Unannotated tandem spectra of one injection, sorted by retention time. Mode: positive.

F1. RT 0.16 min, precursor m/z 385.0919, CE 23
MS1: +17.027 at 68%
mz,intensity
56.4396,10
63.4826,10
66.6826,12
72.6425,10
75.4582,10
79.0682,9
88.5985,11
95.1695,14
98.7100,11
108.3234,12
119.3362,10
355.8508,12
385.0919,100

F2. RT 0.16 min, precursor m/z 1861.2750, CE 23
mz,intensity
216.2594,87
221.4992,83
239.4053,80
320.0611,88
478.4904,89
652.7283,89
674.2326,100
890.4692,80
904.0698,81
1812.6537,100

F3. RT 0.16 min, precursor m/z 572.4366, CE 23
mz,intensity
71.9907,100
89.0597,100
213.1705,70
219.0455,75
233.7461,76
470.3368,76

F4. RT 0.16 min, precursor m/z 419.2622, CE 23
mz,intensity
59.0154,84
88.9780,100
178.7944,85
201.1007,83
207.0477,86
350.1367,97

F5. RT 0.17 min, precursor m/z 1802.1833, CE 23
mz,intensity
201.4416,76
206.8555,80
214.6473,88
223.0520,90
230.9374,70
423.6424,83
497.3861,90
616.2657,75
620.9333,72
949.6843,100

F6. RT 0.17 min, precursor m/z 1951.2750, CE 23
mz,intensity
255.6850,79
294.4395,84
303.9123,83
309.4647,80
349.8947,78
389.9060,80
402.8294,88
702.5764,96
864.3030,84
1070.7224,79
1110.6617,94
1317.1720,100
1409.7953,90
1467.1886,91

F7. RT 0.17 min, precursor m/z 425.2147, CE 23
mz,intensity
54.9449,38
121.0986,37
202.0656,77
297.1599,38
299.1033,44
425.2159,100

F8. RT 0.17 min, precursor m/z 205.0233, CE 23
mz,intensity
88.9781,18
105.0706,13
195.1504,13
205.0232,100

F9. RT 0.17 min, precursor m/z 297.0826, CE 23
mz,intensity
52.9133,100
87.9908,84
185.1394,100
212.0684,95

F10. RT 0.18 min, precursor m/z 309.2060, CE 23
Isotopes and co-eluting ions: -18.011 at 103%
mz,intensity
63.5731,93
66.9579,91
129.9151,94
152.2593,84
179.0625,100

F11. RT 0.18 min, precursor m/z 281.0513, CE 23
mz,intensity
108.0387,44
146.0889,53
227.1873,42
245.9941,45
281.0512,100

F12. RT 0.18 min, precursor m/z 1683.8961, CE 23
mz,intensity
160.6849,94
161.9559,87
420.3480,93
434.6426,87
442.7661,99
662.7344,98
949.8345,93
1043.8634,100
1427.5818,97
1483.1292,89

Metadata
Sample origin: Homo sapiens
MS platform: Thermo Orbitrap Exploris 240
Study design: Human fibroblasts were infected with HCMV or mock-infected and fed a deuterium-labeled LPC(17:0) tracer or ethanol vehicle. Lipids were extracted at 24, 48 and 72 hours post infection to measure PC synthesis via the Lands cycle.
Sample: material: cultured fibroblast cells; treatment: HCMV infection (TB40/E-GFP); time: 48 hours post infection; strain: HFF-hTERT fibroblasts
Study: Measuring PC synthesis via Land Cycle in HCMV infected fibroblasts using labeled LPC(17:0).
